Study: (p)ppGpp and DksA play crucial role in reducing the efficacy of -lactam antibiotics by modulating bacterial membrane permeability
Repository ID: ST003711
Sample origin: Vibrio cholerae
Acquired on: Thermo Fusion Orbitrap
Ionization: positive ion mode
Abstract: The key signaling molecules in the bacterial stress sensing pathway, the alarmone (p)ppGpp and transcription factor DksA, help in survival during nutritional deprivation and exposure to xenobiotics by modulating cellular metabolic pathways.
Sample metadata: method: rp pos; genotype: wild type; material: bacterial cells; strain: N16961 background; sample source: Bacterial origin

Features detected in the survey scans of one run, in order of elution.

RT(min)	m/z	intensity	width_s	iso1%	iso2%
6.84	477.1464	3.4e4	305	-	-
6.84	171.0993	1.8e4	14	-	-
6.84	198.0373	8.1e3	67	-	-
6.84	163.1481	6.6e3	41	-	-
6.84	209.0784	6.5e3	14	-	-
6.84	234.9462	6.3e3	69	-	-
6.87	392.2181	3.2e4	7	-	-
6.87	125.0598	2.7e4	115	-	-
6.87	302.2075	2.0e4	7	-	-
6.87	135.0233	1.4e4	256	-	-
6.87	183.1014	1.2e4	23	-	-
6.87	112.0758	7.8e3	181	-	-
6.87	255.1955	7.6e3	20	-	-
6.87	211.2057	6.4e3	30	-	-
6.87	217.1434	4.7e3	9	-	-
6.90	141.0910	2.2e4	21	-	-
6.90	104.0707	8.1e3	215	-	-
6.90	212.0529	7.9e3	57	-	-
6.90	225.1851	7.6e3	78	-	-
6.90	521.1364	6.4e3	48	-	-
6.90	181.0859	5.9e3	12	-	-
6.90	142.0863	5.6e3	16	-	-
6.93	346.1974	2.4e4	21	-	-
6.93	165.0909	1.8e4	20	-	-
6.93	415.2188	1.4e4	11	-	-
6.93	394.3470	7.3e3	98	-	-
6.96	328.2232	2.6e4	9	-	-
6.96	173.0808	1.2e4	137	-	-
6.96	88.0839	1.1e4	103	-	-
6.96	318.1444	5.7e3	59	-	-
6.96	270.2510	5.1e3	12	-	-
6.96	249.1850	4.9e3	7	-	-
6.99	135.0441	3.1e4	14	-	-
6.99	195.0628	1.3e4	21	-	-
6.99	157.0261	1.1e4	9	-	-
6.99	455.4071	9.2e3	172	-	-
6.99	163.1117	8.5e3	50	-	-
6.99	253.2526	8.0e3	192	-	-
6.99	153.0070	4.6e3	7	-	-
7.02	153.0542	1.2e4	9	-	-
7.02	129.0546	9.4e3	23	-	-
7.02	229.1799	9.4e3	350	-	-
7.05	245.1860	3.9e4	7	-	-
7.05	317.1207	2.2e4	7	-	-
7.05	241.1798	7.2e3	69	-	-
7.05	207.0992	7.2e3	7	-	-
7.05	75.0806	6.1e3	30	-	-
7.05	103.0060	4.9e3	20	-	-
7.08	372.2186	4.5e4	7	-	-
7.08	360.1953	9.9e3	11	-	-
7.08	305.2687	9.8e3	190	-	-
7.08	518.2818	9.1e3	11	-	-
7.08	250.2013	8.0e3	44	-	-
7.08	359.2106	6.4e3	37	-	-
7.11	185.0807	2.2e4	12	-	-
7.11	209.1148	1.6e4	18	-	-
7.11	165.0909	1.6e4	20	-	-
7.11	158.0812	8.0e3	201	-	-
7.11	285.2789	7.0e3	28	-	-
7.11	302.1445	5.8e3	43	-	-
7.11	191.1642	5.3e3	14	-	-
7.13	362.2415	4.1e4	7	-	-
7.13	167.0679	1.0e4	39	-	-
7.13	145.0860	9.5e3	53	-	-
7.13	115.0390	7.7e3	14	-	-
7.13	112.0839	5.8e3	21	-	-
7.16	332.2180	1.6e4	12	-	-
7.16	348.1595	1.5e4	243	-	-
7.19	382.1949	4.4e4	7	-	-
7.19	141.0910	2.3e4	14	-	-
7.19	171.1015	1.6e4	46	-	-
7.19	195.1228	1.2e4	53	-	-
7.19	112.1203	1.2e4	480	-	-
7.19	153.0546	7.4e3	18	-	-
7.19	203.1066	7.3e3	12	-	-
7.19	100.0394	6.1e3	25	-	-
7.19	194.1468	5.9e3	21	-	-
7.19	117.0740	5.4e3	9	-	-
7.19	179.1042	5.0e3	25	-	-
7.22	127.0754	4.6e4	67	-	-
7.22	318.1812	4.3e4	5	-	-
7.22	247.2268	8.4e3	263	-	-
7.22	158.1256	6.1e3	18	-	-
7.25	174.1125	2.2e4	5	-	-
7.25	235.0940	1.9e4	12	-	-
7.25	183.1014	1.6e4	12	-	-
7.25	128.1071	1.2e4	27	-	-
7.25	212.0530	7.2e3	69	-	-
7.25	142.0863	6.0e3	9	-	-
7.28	415.2539	4.3e4	7	-	-
7.28	151.0753	9.6e3	121	-	-
7.28	238.0789	7.8e3	234	-	-
7.28	280.0967	6.9e3	37	-	-
7.28	81.0171	6.4e3	25	-	-
7.28	469.0993	5.2e3	28	-	-
7.31	379.2232	4.7e4	7	-	-
7.31	313.2738	7.5e3	96	-	-
7.34	129.0911	2.9e4	408	-	-
7.34	141.0909	2.4e4	7	-	-
7.34	255.1955	7.2e3	36	-	-
7.34	259.1905	6.7e3	25	-	-
7.34	223.0960	6.0e3	16	-	-
7.34	153.0065	5.7e3	28	-	-
7.37	215.1430	1.3e4	18	-	-
7.37	516.3011	1.1e4	14	-	-
7.37	225.1121	1.0e4	36	-	-
7.37	82.9450	6.9e3	27	-	-
7.37	179.1061	6.0e3	18	-	-
7.40	213.0733	2.6e4	18	-	-
7.40	169.0859	1.4e4	32	-	-
7.40	271.1693	1.3e4	7	-	-
7.40	129.0544	1.1e4	25	-	-
7.40	115.0867	6.8e3	20	-	-
7.40	237.1851	6.7e3	18	-	-
7.43	247.0941	8.4e3	9	-	-
7.43	193.1223	6.3e3	34	-	-
7.43	161.0961	5.4e3	18	-	-
7.46	239.0890	4.7e4	7	-	-
7.46	217.1071	3.5e4	9	-	-
7.46	265.1045	1.3e4	9	-	-
7.46	279.1203	8.4e3	36	-	-
7.46	227.1642	7.7e3	224	-	-
7.49	182.0812	2.4e4	9	-	-
7.49	143.9969	8.0e3	146	-	-
7.49	151.0751	7.8e3	32	-	-
7.52	484.3130	2.9e4	7	-	-
7.52	217.0472	2.7e4	9	-	-
7.52	195.0652	1.7e4	11	-	-
7.55	177.0070	1.1e4	328	-	-
7.55	218.1832	6.6e3	18	-	-
7.55	279.2724	5.7e3	21	-	-
7.55	594.1582	5.5e3	30	-	-
7.58	191.0679	1.6e4	12	-	-
7.58	169.0859	1.6e4	69	-	-
7.58	129.0544	9.5e3	18	-	-
7.58	302.2075	9.4e3	9	-	-
7.58	243.1955	6.0e3	32	-	-
7.61	151.9746	7.9e3	119	-	-
7.61	213.1484	7.9e3	20	-	-
7.61	117.0740	5.6e3	9	-	-
7.64	342.2389	3.0e4	11	-	-
7.64	193.0836	2.6e4	9	-	-
7.64	205.0859	1.8e4	28	-	-
7.64	120.9809	1.8e4	247	-	-
7.64	86.0602	1.4e4	237	-	-
7.64	175.0730	1.3e4	9	-	-
7.64	257.1381	1.1e4	18	-	-
7.64	209.1900	1.1e4	185	-	-
7.64	116.0165	9.5e3	178	-	-
7.64	172.1413	7.0e3	25	-	-
7.64	181.0495	6.8e3	60	-	-
7.67	153.0911	3.3e4	90	-	-
7.67	179.1055	6.6e3	20	-	-
7.73	223.0943	1.0e4	41	-	-
7.73	201.1121	7.9e3	57	-	-
7.76	197.0784	4.0e4	9	-	-
7.76	360.2130	3.5e4	9	-	-
7.76	189.1121	1.2e4	14	-	-
7.76	199.1329	1.1e4	210	-	-
7.76	175.0965	1.0e4	25	-	-
7.76	128.1071	8.3e3	25	-	-
7.79	129.0542	9.8e3	14	-	-
7.79	267.2319	6.5e3	14	-	-
7.79	238.0789	6.4e3	14	-	-
7.79	145.0859	5.3e3	12	-	-
7.82	157.0859	1.4e4	424	-	-
7.82	158.0125	6.1e3	37	-	-
7.84	131.1068	2.8e4	11	-	-
7.84	194.1387	1.9e4	9	-	-
7.84	181.0835	1.6e4	37	-	-
7.84	218.0280	1.0e4	35	-	-
7.84	151.0752	8.3e3	14	-	-
7.84	81.0529	7.9e3	162	-	-
7.84	117.1023	7.3e3	21	-	-
7.87	260.1493	7.9e3	11	-	-
7.87	161.0961	5.7e3	27	-	-
7.90	344.2545	3.9e4	18	-	-
7.90	193.0836	2.9e4	11	-	-
7.90	122.0094	9.6e3	12	-	-
7.90	198.0373	7.5e3	46	-	-
7.90	172.9785	6.2e3	16	-	-
7.90	243.2320	6.1e3	18	-	-
7.93	207.0992	3.0e4	11	-	-
7.93	205.0471	2.2e4	7	-	-
7.93	195.0628	1.8e4	12	-	-
7.93	185.1172	1.7e4	25	-	-
7.93	137.0598	1.5e4	16	-	-
7.93	189.0886	8.7e3	18	-	-
7.93	177.0316	7.5e3	9	-	-
7.93	280.0968	6.4e3	25	-	-
7.96	659.7250	4.4e4	9	56	-
7.96	247.0941	3.8e4	9	-	-
7.96	293.0996	2.5e4	9	-	-
7.96	271.1177	1.9e4	7	-	-
7.96	185.0808	1.4e4	27	-	-
7.96	302.1720	1.3e4	218	-	-
7.96	167.0695	1.2e4	25	-	-
7.96	593.1578	1.1e4	211	-	-
7.96	241.1798	6.8e3	27	-	-
7.96	197.0809	6.5e3	12	-	-
7.96	158.0812	5.8e3	20	-	-
7.96	153.0532	5.2e3	12	-	-
7.99	225.1123	2.4e4	9	-	-
7.99	253.1073	9.8e3	7	-	-
7.99	129.0547	7.0e3	9	-	-
7.99	226.1590	6.9e3	91	-	-
7.99	216.1288	6.5e3	36	-	-
8.02	107.0856	2.3e4	41	-	-
8.02	347.2042	1.7e4	9	-	-
8.02	317.2436	1.1e4	9	-	-
8.02	203.1067	6.7e3	14	-	-
8.02	82.9450	6.2e3	21	-	-
8.05	141.0911	4.2e4	41	-	-
8.05	372.1057	9.5e3	7	-	-
8.05	108.0809	7.9e3	9	-	-
8.05	156.1464	7.7e3	48	-	-
8.05	229.1422	6.8e3	20	-	-
8.05	163.0754	5.7e3	12	-	-
8.11	299.1490	4.5e4	11	-	-
8.11	149.0961	2.5e4	12	-	-
8.11	153.0545	2.4e4	11	-	-
8.11	285.1314	2.1e4	11	-	-
8.11	165.0758	1.8e4	7	-	-
8.11	289.0683	9.0e3	7	-	-
8.11	181.0496	8.6e3	37	-	-
8.14	167.1063	4.4e4	62	-	-
8.14	381.7266	3.5e4	7	-	-
8.17	205.0835	2.3e4	11	-	-
8.17	183.1016	2.2e4	73	-	-
8.17	441.3073	1.4e4	9	-	-
8.17	520.7950	1.2e4	7	-	-
8.20	241.2038	2.9e4	7	-	-
8.20	542.8079	2.2e4	9	-	-
8.20	164.1047	2.0e4	18	-	-
8.20	244.2272	1.7e4	16	-	-
8.20	167.0227	6.8e3	16	-	-
8.20	136.0757	5.9e3	9	-	-
8.23	273.1672	2.9e4	16	-	-
8.23	564.8214	2.9e4	9	-	-
8.23	205.0471	2.5e4	11	-	-
8.23	69.0700	2.2e4	335	-	-
8.23	567.2988	2.0e4	7	-	-
8.23	545.3169	1.5e4	7	-	-
8.23	207.0686	1.5e4	11	-	-
8.23	219.0275	7.6e3	11	-	-
8.26	167.1066	3.7e4	14	-	-
8.26	229.0505	2.6e4	9	-	-
8.26	273.0734	2.2e4	7	-	-
8.26	247.0853	2.1e4	9	-	-
8.26	251.0917	2.0e4	7	-	-
8.26	104.0788	7.3e3	27	-	-
8.29	586.8344	3.2e4	7	50	-
8.29	191.1043	2.9e4	11	-	-
8.29	589.3120	2.1e4	9	69	-
8.29	589.3435	1.6e4	9	-	-
8.29	567.3301	1.5e4	7	-	-
8.29	584.3566	1.1e4	7	-	-
8.29	119.0856	8.1e3	20	-	-
8.32	608.8476	2.9e4	9	-	-
8.32	223.0945	2.5e4	11	-	-
8.32	611.3249	2.0e4	9	-	-
8.32	606.3694	1.8e4	7	-	-
8.32	181.0860	8.4e3	76	-	-
8.35	630.8604	4.5e4	9	55	-
8.35	203.1278	3.7e4	9	-	-
8.35	189.1122	3.2e4	5	-	-
8.35	633.3382	2.9e4	9	-	-
8.35	171.1015	2.5e4	23	-	-
8.35	628.3828	1.9e4	7	-	-
8.35	205.0858	1.8e4	30	-	-
8.35	185.0808	1.5e4	30	-	-
8.35	611.3566	1.4e4	9	-	-
8.35	181.0711	1.3e4	16	-	-
8.35	191.1067	1.2e4	18	-	-
8.35	201.1121	9.6e3	21	-	-
8.35	207.1376	9.4e3	19	-	-
8.35	267.1231	9.2e3	11	-	-
8.38	655.3512	1.6e4	7	-	-
8.38	633.3692	1.6e4	9	-	-
8.38	163.0606	1.5e4	39	-	-
8.38	650.3959	1.1e4	7	-	-
8.38	442.9125	1.1e4	7	-	-
8.41	195.0992	4.2e4	11	-	-
8.41	652.8735	3.5e4	9	64	-
8.41	209.1173	2.1e4	60	-	-
8.41	173.1173	1.9e4	480	-	-
8.41	231.0992	1.4e4	9	-	-
8.41	677.3646	1.3e4	7	-	-
8.41	271.1151	1.2e4	12	-	-
8.41	225.1480	8.8e3	35	-	-
8.44	195.0652	3.0e4	9	-	-
8.44	674.8869	2.6e4	7	50	-
8.44	696.9001	1.8e4	7	-	-
8.44	166.0355	1.6e4	27	-	-
8.44	470.6113	1.2e4	7	-	-
8.44	213.1484	1.1e4	35	-	-
8.44	237.1110	9.7e3	34	-	-
8.44	158.0125	9.5e3	39	-	-
8.44	212.0530	9.0e3	19	-	-
8.47	229.1415	1.6e4	12	-	-
8.47	283.1514	1.2e4	7	-	-
8.47	221.1168	1.1e4	48	-	-
8.47	116.0529	8.9e3	32	-	-
8.47	142.0350	8.7e3	72	-	-
8.47	213.1122	7.9e3	37	-	-
8.47	134.0380	6.5e3	25	-	-
8.47	313.2738	6.5e3	14	-	-
8.50	306.2639	2.5e4	26	-	-
8.50	195.1016	1.1e4	81	-	-
8.50	501.6139	1.1e4	9	-	-
8.50	243.0992	7.7e3	14	-	-
8.50	250.2013	7.6e3	9	-	-
8.52	317.1360	1.9e4	11	-	-
8.52	516.2897	8.4e3	7	-	-
8.52	129.0547	7.0e3	30	-	-
8.55	202.0331	1.9e4	23	-	-
8.55	405.2460	1.5e4	9	-	-
8.55	237.1120	1.0e4	9	-	-
8.55	257.2476	9.3e3	44	-	-
8.55	249.1097	8.5e3	34	-	-
8.55	88.0839	7.9e3	16	-	-
8.55	223.0940	7.5e3	7	-	-
8.55	143.9969	7.3e3	25	-	-
8.55	259.2268	7.0e3	7	-	-
8.55	206.0668	6.1e3	12	-	-
8.58	180.0512	3.9e4	42	-	-
8.58	235.0965	2.2e4	9	-	-
8.58	992.4922	2.0e4	9	-	-
8.58	257.0784	1.8e4	9	-	-
8.58	94.0653	1.6e4	333	-	-
8.58	253.1434	9.7e3	18	-	-
8.58	156.1464	6.6e3	7	-	-
8.61	175.0754	2.9e4	9	-	-
8.61	133.9588	1.1e4	108	-	-
8.61	127.9794	8.7e3	293	-	-
8.61	168.0080	7.2e3	12	-	-
8.64	221.1168	1.5e4	30	-	-
8.64	333.3000	1.4e4	94	-	-
8.67	217.1198	3.7e4	9	-	-
8.67	130.9630	2.8e4	164	-	-
8.67	213.1471	2.4e4	9	-	-
8.67	781.1655	2.3e4	9	-	-
8.67	207.1378	1.8e4	11	-	-
8.67	273.2425	1.6e4	287	-	-
8.67	118.0686	1.2e4	390	-	-
8.67	88.9685	1.0e4	48	-	-
8.67	757.1880	1.0e4	9	-	-
8.67	81.0530	1.0e4	28	-	-
8.67	146.0812	8.3e3	9	-	-
8.67	160.0968	6.9e3	14	-	-
8.67	237.1482	6.3e3	9	-	-
8.70	219.0474	2.6e4	7	-	-
8.70	255.1228	1.1e4	9	-	-
8.70	105.0398	1.1e4	76	-	-
8.70	563.1618	1.0e4	37	-	-
8.70	172.9787	1.0e4	39	-	-
8.70	219.0276	8.8e3	44	-	-
8.73	251.1644	2.0e4	25	-	-
8.73	123.0805	2.0e4	49	-	-
8.73	331.2092	2.0e4	7	-	-
8.73	309.2273	1.9e4	7	-	-
8.73	205.0119	1.4e4	152	-	-
8.73	173.9615	8.9e3	16	-	-
8.73	117.1023	8.8e3	41	-	-
8.73	150.0155	8.7e3	23	-	-
8.73	305.2688	8.4e3	32	-	-
8.73	163.9876	8.2e3	18	-	-
8.73	116.0165	7.7e3	14	-	-
8.73	394.3470	6.8e3	73	-	-
8.73	225.1850	6.4e3	12	-	-
8.76	203.1278	2.2e4	16	-	-
8.76	299.2884	1.7e4	26	-	-
8.76	231.1591	1.6e4	37	-	-
8.76	109.0649	1.4e4	356	-	-
8.76	171.1015	1.4e4	19	-	-
8.76	225.1483	1.2e4	21	-	-
8.76	223.1693	1.1e4	161	-	-
8.79	225.1097	4.0e4	12	-	-
8.79	151.0754	3.8e4	12	-	-
8.79	207.1592	3.2e4	11	-	-
8.79	335.1102	1.9e4	16	-	-
8.79	207.1371	1.2e4	19	-	-
8.79	142.9494	1.0e4	87	-	-
8.79	133.9617	1.0e4	110	-	-
8.79	165.9875	9.5e3	16	-	-
8.79	265.2527	8.1e3	23	-	-
8.82	183.1373	2.9e4	18	-	-
8.82	286.1650	2.9e4	7	-	-
8.82	205.1202	2.8e4	9	-	-
8.82	256.1544	1.9e4	9	-	-
8.82	207.1017	1.3e4	9	-	-
8.82	121.0165	1.1e4	92	-	-
8.82	295.1153	7.7e3	7	-	-
8.85	134.0813	4.2e4	335	-	-
8.85	291.1201	3.1e4	9	-	-
8.85	211.0941	2.9e4	12	-	-
8.85	298.9540	2.1e4	49	-	-
8.85	250.1034	1.0e4	34	-	-
8.85	175.1118	9.5e3	23	-	-
8.85	313.1986	9.2e3	28	-	-
